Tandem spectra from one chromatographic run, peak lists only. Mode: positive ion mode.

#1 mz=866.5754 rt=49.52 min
#Peak m/z|Rel. Int.
208.001|23
287.031|46
485.296|63
489.337|26
527.279|27
552.740|54
553.758|81
659.712|36
681.710|42
735.773|24
751.705|27
768.653|45
779.819|43
806.669|27
807.538|36
808.675|49
848.774|100
849.761|64

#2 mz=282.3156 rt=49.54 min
#Peak m/z|Rel. Int.
111.127|3
177.220|4
185.124|3
198.224|6
206.158|2
212.117|4
222.135|5
226.218|6
237.043|3
247.276|38
264.202|26
265.257|100

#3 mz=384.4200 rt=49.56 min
#Peak m/z|Rel. Int.
175.045|1
212.201|7
216.260|1
248.290|1
268.325|1
323.296|3
324.350|1
326.373|1
337.287|1
356.410|2
366.383|16
367.359|1
384.424|100

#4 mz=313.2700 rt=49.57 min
#Peak m/z|Rel. Int.
81.053|17
83.085|21
103.055|4
109.126|23
111.064|7
123.104|19
125.159|10
137.136|10
151.130|14
165.189|7
183.161|4
221.240|6
239.193|77
257.251|100
258.127|4
271.291|4
294.295|4
295.296|29

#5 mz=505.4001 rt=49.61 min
#Peak m/z|Rel. Int.
163.069|4
194.240|4
271.289|4
283.218|6
301.108|4
337.359|4
345.408|4
359.321|6
377.372|10
407.390|12
416.690|16
429.295|7
459.547|10
469.393|21
477.975|7
486.833|5
487.503|100
488.390|21

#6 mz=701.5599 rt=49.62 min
#Peak m/z|Rel. Int.
184.027|100
641.529|17
642.529|12
683.615|16

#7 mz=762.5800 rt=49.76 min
#Peak m/z|Rel. Int.
184.049|100
185.013|24
186.056|6
373.061|3
401.667|3
461.305|3
505.182|3
575.597|8
577.023|8
577.638|73
603.733|3
621.608|38
702.733|3
703.775|6
704.656|47
744.763|19
745.572|5
754.377|3

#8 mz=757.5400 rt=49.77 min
#Peak m/z|Rel. Int.
184.097|10
195.051|3
265.320|3
281.121|7
339.336|100
419.310|12
429.330|3
503.247|6
579.138|3
603.553|4
665.728|3
683.680|10
697.904|2
698.794|8
699.849|4
739.681|74
740.670|3
748.742|3

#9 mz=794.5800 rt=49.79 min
#Peak m/z|Rel. Int.
184.045|50
339.381|18
607.460|23
621.643|18
634.709|19
635.550|43
636.560|60
650.543|40
653.624|41
662.995|20
664.599|23
666.591|18
735.654|85
736.756|20
748.713|34
750.656|17
776.650|100
777.505|30

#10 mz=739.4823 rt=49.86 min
#Peak m/z|Rel. Int.
155.012|11
184.032|27
211.020|13
247.210|12
265.243|65
285.313|11
303.293|59
321.315|20
323.312|6
401.248|28
419.274|26
457.296|24
475.438|24
529.654|8
603.630|100
679.680|6
680.553|13
721.693|11

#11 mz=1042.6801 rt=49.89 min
#Peak m/z|Rel. Int.
498.297|2
536.638|3
537.759|9
538.678|17
556.647|100
557.693|6
700.060|3
718.658|21
728.961|4
729.593|3
861.852|3
862.760|7
880.793|61
920.617|2
1024.802|55

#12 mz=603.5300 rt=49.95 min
#Peak m/z|Rel. Int.
149.045|6
151.040|7
163.213|7
177.221|7
239.284|6
265.262|100
320.255|9
321.327|47
339.415|11
340.405|24
341.391|16
345.309|9
346.365|14
347.282|8
529.616|22
567.630|7
585.622|33
586.625|16

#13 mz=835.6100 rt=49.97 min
#Peak m/z|Rel. Int.
167.039|4
171.014|3
178.963|3
183.867|3
184.073|100
277.909|3
278.057|3
283.017|8
330.042|3
339.297|5
510.217|3
519.447|3
580.011|3
605.702|3
761.443|16
832.797|4

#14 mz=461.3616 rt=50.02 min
#Peak m/z|Rel. Int.
83.082|12
85.089|38
99.075|40
141.054|66
149.062|7
155.034|38
167.079|11
289.179|57
303.074|58
307.205|100
321.227|88
341.270|3
401.351|3
403.423|5
405.318|5
425.375|3
442.754|7
443.508|34

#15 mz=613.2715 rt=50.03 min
#Peak m/z|Rel. Int.
239.198|33
339.984|21
356.090|3
357.079|4
358.069|3
594.864|5
596.212|100

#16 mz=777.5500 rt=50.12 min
#Peak m/z|Rel. Int.
184.065|59
339.372|73
340.307|84
341.315|36
420.447|15
534.540|7
592.605|32
594.654|7
605.944|8
647.601|9
679.767|11
718.565|29
719.653|14
741.887|23
743.379|10
759.782|100
760.710|23
768.931|13

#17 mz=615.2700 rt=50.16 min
#Peak m/z|Rel. Int.
239.207|22
240.280|8
340.127|6
341.227|5
342.127|13
596.054|4
596.816|7
597.714|38
598.433|100

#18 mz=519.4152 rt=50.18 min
#Peak m/z|Rel. Int.
151.135|3
247.217|6
264.320|100
265.297|64
272.297|8
273.249|7
295.166|4
296.324|4
311.259|10
325.271|4
392.783|3
461.409|5
473.661|3
475.519|5
484.521|4
491.544|4
500.883|6
501.555|69

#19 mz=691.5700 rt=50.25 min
#Peak m/z|Rel. Int.
125.000|5
184.073|100
185.077|25
186.078|11

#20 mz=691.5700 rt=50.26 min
#Peak m/z|Rel. Int.
184.038|100
185.004|32
186.011|12
672.678|4
673.653|17

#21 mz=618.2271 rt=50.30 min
#Peak m/z|Rel. Int.
280.108|79
308.250|19
311.278|7
336.349|7
339.323|45
473.367|7
516.488|7
542.328|7
555.277|7
558.404|10
559.389|7
562.475|7
572.638|8
583.610|15
585.650|11
599.597|52
600.552|100
601.491|28

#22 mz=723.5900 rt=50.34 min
#Peak m/z|Rel. Int.
184.051|100
185.014|28
186.025|8
664.575|16
704.736|4
705.678|9
706.567|4

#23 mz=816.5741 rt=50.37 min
#Peak m/z|Rel. Int.
184.096|12
184.993|5
459.411|2
460.207|2
477.295|13
478.354|10
631.684|100
718.718|2
756.806|2
758.748|8
770.904|3
782.785|2
798.711|20
799.818|20

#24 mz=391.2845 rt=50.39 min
#Peak m/z|Rel. Int.
113.052|33
148.972|85
167.008|20
261.030|25
279.122|100
373.307|9

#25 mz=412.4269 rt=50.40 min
#Peak m/z|Rel. Int.
97.101|7
111.992|6
171.006|10
174.899|7
180.145|7
189.017|17
231.761|7
301.141|100
307.820|7
366.374|9
394.402|40

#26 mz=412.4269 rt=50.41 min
#Peak m/z|Rel. Int.
100.058|3
111.111|3
113.110|3
280.240|3
297.308|3
301.223|16
313.244|3
325.198|3
326.342|5
336.385|3
342.421|5
352.407|9
356.367|4
370.376|9
376.338|4
394.406|100
395.381|47
412.432|80

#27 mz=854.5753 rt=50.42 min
#Peak m/z|Rel. Int.
247.267|13
291.296|9
426.495|11
468.456|9
647.811|16
680.645|9
739.775|51
743.686|10
747.814|11
750.851|9
780.628|9
783.551|14
794.719|11
796.606|16
818.749|10
819.621|15
836.722|100
837.797|90

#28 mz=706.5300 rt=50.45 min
#Peak m/z|Rel. Int.
184.073|100
185.077|24
186.078|10

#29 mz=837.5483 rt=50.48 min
#Peak m/z|Rel. Int.
339.401|16
401.145|14
463.508|22
475.378|15
481.259|47
499.265|45
577.704|43
581.368|13
651.878|16
652.735|100
705.630|24
706.659|79
763.595|41
777.627|23
778.753|15
779.658|11
819.766|83
820.664|33

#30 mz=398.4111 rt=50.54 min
#Peak m/z|Rel. Int.
102.091|22
163.907|21
193.829|19
322.953|18
355.429|17
370.405|98
375.889|18
380.388|100
393.404|19

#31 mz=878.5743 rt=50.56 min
#Peak m/z|Rel. Int.
339.306|100
434.852|17
460.852|10
462.804|12
540.462|12
578.605|11
618.691|16
662.653|16
751.894|15
757.434|12
758.838|14
781.736|14
820.548|24
834.679|12
840.017|13
843.573|22
860.724|76
861.781|32

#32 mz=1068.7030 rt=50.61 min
#Peak m/z|Rel. Int.
564.682|10
582.633|100
744.123|7
744.767|20
906.070|11
906.879|42
1050.792|10

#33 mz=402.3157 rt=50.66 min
#Peak m/z|Rel. Int.
281.292|15
282.318|28
283.331|66
310.371|14
344.414|10
365.433|10
366.433|17
367.294|20
383.444|32
384.351|100
385.242|73
386.211|11

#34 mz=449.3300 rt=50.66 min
#Peak m/z|Rel. Int.
101.865|27
143.129|28
147.194|25
149.023|100
150.026|62
208.216|30
259.070|25
334.320|25
357.932|27

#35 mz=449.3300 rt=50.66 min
#Peak m/z|Rel. Int.
101.091|8
141.186|72
142.108|69
148.986|15
150.056|8
184.043|7
247.277|7
289.292|68
290.124|88
291.209|97
307.214|9
308.280|27
309.265|36
321.331|14
413.448|8
431.417|100
432.446|19
433.148|8

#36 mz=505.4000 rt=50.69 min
#Peak m/z|Rel. Int.
179.199|8
185.133|9
239.204|20
258.265|13
277.285|11
281.224|17
299.243|13
348.399|9
349.735|12
364.661|17
408.460|9
445.376|11
446.127|13
448.501|11
449.312|16
476.342|14
487.578|100
497.144|10

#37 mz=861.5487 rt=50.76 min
#Peak m/z|Rel. Int.
283.027|53
283.982|14
284.953|16
518.630|9
519.535|17
536.663|11
537.562|15
577.569|5
578.680|9
579.627|22
600.686|6
601.621|46
605.509|3
676.719|4
698.732|4
699.784|14
730.671|100
843.690|17

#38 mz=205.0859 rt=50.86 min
#Peak m/z|Rel. Int.
121.101|63
126.929|38
135.117|100
149.132|76
168.865|40
187.112|70
188.166|61

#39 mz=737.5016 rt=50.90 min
#Peak m/z|Rel. Int.
184.031|83
184.902|17
186.193|8
227.220|14
341.319|7
495.486|9
501.563|9
552.603|100
569.610|10
596.655|37
611.798|8
625.478|10
639.699|12
678.752|18
679.654|52
718.899|16
719.615|65
720.595|17

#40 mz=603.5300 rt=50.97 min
#Peak m/z|Rel. Int.
135.148|8
149.157|6
163.171|6
165.128|5
177.216|5
247.299|20
265.284|100
272.283|6
303.368|5
313.311|52
314.303|88
321.272|56
342.369|31
343.403|22
529.581|30
547.493|7
585.660|9
586.710|4

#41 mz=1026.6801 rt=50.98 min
#Peak m/z|Rel. Int.
318.173|4
520.549|13
521.591|15
522.616|18
539.614|5
590.745|4
669.719|4
671.403|3
684.782|8
701.759|3
713.703|3
778.656|4
846.038|3
846.891|4
864.852|12
952.797|3
968.328|7
1008.916|100

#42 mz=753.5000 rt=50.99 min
#Peak m/z|Rel. Int.
115.931|2
146.982|100
147.986|4
153.825|2
184.073|91
185.077|13
227.202|5
412.721|3
422.745|3
460.287|2
468.682|2
547.473|10
548.475|34
569.452|31
570.457|94
647.559|3
693.442|18
694.450|66

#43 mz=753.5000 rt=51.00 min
#Peak m/z|Rel. Int.
184.039|4
569.626|10
570.557|20
693.587|69
694.562|100
695.578|4
706.638|2
735.761|5

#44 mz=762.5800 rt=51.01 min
#Peak m/z|Rel. Int.
184.042|42
185.034|11
186.013|5
394.085|2
507.257|3
576.876|6
577.583|100
621.603|4
675.605|4
704.675|18
744.556|14
745.512|4

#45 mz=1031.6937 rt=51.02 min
#Peak m/z|Rel. Int.
352.939|34
375.846|29
499.590|39
526.840|27
527.641|39
553.528|37
637.633|30
721.608|36
842.706|54
868.699|37
869.889|82
882.511|30
941.814|35
973.755|49
981.760|43
999.740|28
1013.803|100
1014.784|39

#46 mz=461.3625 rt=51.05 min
#Peak m/z|Rel. Int.
99.100|32
113.144|3
141.127|70
149.092|5
155.176|42
289.155|100
303.144|77
307.230|31
321.268|29
443.420|7

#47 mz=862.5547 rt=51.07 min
#Peak m/z|Rel. Int.
339.309|4
499.336|6
501.240|4
519.664|4
520.670|15
521.650|14
525.289|21
538.366|11
539.516|5
581.339|19
601.861|4
603.731|23
683.589|5
731.678|25
732.767|88
804.153|6
845.713|100
846.781|9

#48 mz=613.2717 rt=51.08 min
#Peak m/z|Rel. Int.
239.265|29
340.024|14
355.107|5
356.219|8
357.129|8
358.110|10
555.513|2
594.783|12
596.193|100
597.057|4

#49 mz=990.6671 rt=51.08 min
#Peak m/z|Rel. Int.
163.112|3
205.122|4
219.174|37
323.149|7
379.210|4
471.201|100
527.264|51
563.227|28
583.326|57
619.301|7
637.263|4
639.389|16
675.356|7
695.452|14
731.417|8

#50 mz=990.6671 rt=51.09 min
#Peak m/z|Rel. Int.
471.263|25
527.331|16
563.328|5
583.440|25
619.359|4
635.092|3
635.981|5
637.254|100
639.490|5
675.442|6
692.597|23
693.413|67
695.572|4
731.566|6
748.829|15
749.509|30
804.844|3
805.524|8

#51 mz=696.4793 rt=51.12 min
#Peak m/z|Rel. Int.
184.073|18
311.296|9
419.229|11
459.264|9
460.271|9
480.242|14
481.242|9
496.268|10
527.255|48
528.258|100
536.300|32
537.305|17
567.325|13
583.316|21
584.321|92
592.365|33
640.385|28
648.427|27

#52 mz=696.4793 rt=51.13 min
#Peak m/z|Rel. Int.
584.427|7
639.468|8
640.470|46
641.210|3
648.443|13
678.595|7
679.547|100
680.582|2

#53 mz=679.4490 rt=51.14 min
#Peak m/z|Rel. Int.
184.073|100
185.077|29
186.078|12
262.253|5
264.268|5
439.204|6
440.208|10
456.202|4
494.254|5
495.266|5
496.269|11
511.261|16
512.264|39
550.314|4
552.330|3
567.322|5
568.327|24
624.390|6

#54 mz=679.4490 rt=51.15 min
#Peak m/z|Rel. Int.
184.092|5
552.475|2
567.487|4
568.448|16
608.525|5
623.504|15
624.491|100
625.095|5

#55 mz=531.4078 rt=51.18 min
#Peak m/z|Rel. Int.
111.070|7
125.115|2
167.206|4
273.237|39
291.210|30
345.272|100
475.426|3
513.502|56

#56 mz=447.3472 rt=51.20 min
#Peak m/z|Rel. Int.
85.114|19
99.123|14
141.107|61
149.064|7
289.114|100
289.840|4
307.213|32
429.471|6

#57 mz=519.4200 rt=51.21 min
#Peak m/z|Rel. Int.
193.049|8
221.158|6
264.257|9
281.218|6
325.218|8
377.794|11
459.498|12
461.518|10
474.364|8
475.707|7
477.449|11
483.541|8
487.517|7
491.569|9
492.471|6
501.516|100
502.495|19
503.515|8

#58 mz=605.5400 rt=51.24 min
#Peak m/z|Rel. Int.
149.082|5
151.165|5
163.104|5
247.242|21
248.243|17
265.261|82
266.252|100
267.247|21
303.317|5
321.332|35
322.306|43
323.338|15
530.622|29
531.631|15
548.604|5
549.505|8
586.592|5
587.678|14

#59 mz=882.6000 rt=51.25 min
#Peak m/z|Rel. Int.
559.049|5
577.583|100
578.751|5
605.883|5
623.683|15
625.646|6
697.730|8
711.617|5
724.596|5
769.369|6
806.802|5
823.167|11
836.976|5
847.678|7
848.691|7
864.737|32
865.598|13
875.204|6

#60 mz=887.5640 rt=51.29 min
#Peak m/z|Rel. Int.
98.963|5
99.123|5
140.822|6
184.074|25
229.980|7
283.019|100
284.022|28
285.023|18
337.804|5
522.651|5
587.254|6
596.768|6
605.539|19
627.536|57
836.286|6

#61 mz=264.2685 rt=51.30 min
#Peak m/z|Rel. Int.
132.145|100
133.086|71
138.177|14
152.051|4
166.215|5
205.258|4
211.165|5
222.101|3
229.227|13
242.252|4
246.297|28
247.194|9
247.863|5
261.163|7

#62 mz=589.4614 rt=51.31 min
#Peak m/z|Rel. Int.
311.334|5
327.337|17
339.409|7
415.329|4
433.524|8
443.366|5
489.572|5
501.506|4
515.762|10
529.794|9
530.918|10
531.628|45
532.804|11
543.690|6
553.676|6
570.494|13
571.559|100
572.656|15

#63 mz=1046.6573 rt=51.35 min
#Peak m/z|Rel. Int.
884.764|100
885.770|47

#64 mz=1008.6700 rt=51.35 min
#Peak m/z|Rel. Int.
97.029|4
145.050|3
252.269|12
253.272|7
256.264|3
264.269|100
265.272|73
266.275|17
282.279|13
283.283|9
502.499|3
503.502|4
504.509|6
505.517|5
506.521|4
520.509|6
521.513|9
522.516|8

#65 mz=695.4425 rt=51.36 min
#Peak m/z|Rel. Int.
119.085|9
125.000|8
184.073|100
185.077|39
186.078|32
363.172|17
403.203|14
423.171|11
439.200|11
453.178|7
459.265|7
479.235|50
480.243|21
527.255|38
535.297|56
583.313|9
591.360|28
647.426|9

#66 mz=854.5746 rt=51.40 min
#Peak m/z|Rel. Int.
184.081|8
363.425|12
434.185|8
452.389|12
566.255|10
573.531|15
574.505|10
578.620|14
585.527|8
598.484|10
707.410|8
715.734|9
754.854|13
761.073|8
779.613|17
796.725|22
836.683|100
837.735|16

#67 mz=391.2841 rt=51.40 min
#Peak m/z|Rel. Int.
71.089|12
113.095|33
149.011|92
167.016|17
251.105|2
261.073|23
279.131|100
279.943|3

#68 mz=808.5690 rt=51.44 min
#Peak m/z|Rel. Int.
184.032|21
222.073|3
537.341|10
606.548|3
621.529|11
625.687|3
634.541|8
648.614|9
649.559|65
650.552|39
666.664|6
676.594|13
677.560|43
678.595|100
694.591|18
749.616|15
762.737|13
790.630|5

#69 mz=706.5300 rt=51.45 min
#Peak m/z|Rel. Int.
125.000|2
184.073|100
185.077|24
186.078|11

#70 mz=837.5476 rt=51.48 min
#Peak m/z|Rel. Int.
184.133|11
431.258|13
577.598|36
652.622|34
654.652|18
677.317|12
678.707|17
692.445|12
705.687|53
706.625|100
707.563|54
734.395|12
778.784|18
779.632|13
801.684|10
802.507|51
819.782|45
820.610|29

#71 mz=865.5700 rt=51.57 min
#Peak m/z|Rel. Int.
318.254|7
371.438|7
501.550|8
539.610|8
552.800|11
577.166|7
604.782|12
605.734|40
617.876|7
623.887|8
733.737|9
734.859|13
805.705|8
806.600|7
807.762|13
847.778|100
848.759|9
856.669|7

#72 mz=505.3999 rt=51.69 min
#Peak m/z|Rel. Int.
199.082|7
221.122|9
267.290|12
282.258|10
369.440|6
383.192|7
385.760|19
401.350|8
407.668|7
435.433|8
447.544|14
449.467|21
461.698|17
469.710|24
486.828|9
487.583|100
488.463|40
489.439|11

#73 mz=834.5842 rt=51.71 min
#Peak m/z|Rel. Int.
184.029|11
563.475|3
660.560|7
674.886|7
675.600|66
676.637|6
685.540|2
702.598|11
703.581|47
704.587|100
720.557|17
788.748|9

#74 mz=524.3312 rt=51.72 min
#Peak m/z|Rel. Int.
117.068|8
167.086|4
193.229|5
207.215|4
221.155|14
233.144|3
235.216|5
311.204|8
325.308|5
326.314|3
351.317|8
402.415|7
429.296|100
464.550|4
488.845|3
505.535|15
506.604|49
507.547|24

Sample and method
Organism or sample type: Homo sapiens
Acquired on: LTQ Orbitrap Velos
Study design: Lipidomics of primary human airway epithelial cells infected with recombinant icMERS-CoV or mock-treated, sampled over a 0 to 48 h time course. The design compares infected with time-matched mock cells to define the host lipid response.
Sample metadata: extract: MPLEx chloroform/methanol, lipid phase; material: primary human airway epithelial cells; time: 36 h; method: lipidomics, positive mode, LC-MS/MS, LTQ Orbitrap Velos; treatment: icMERS-CoV infection
Dataset: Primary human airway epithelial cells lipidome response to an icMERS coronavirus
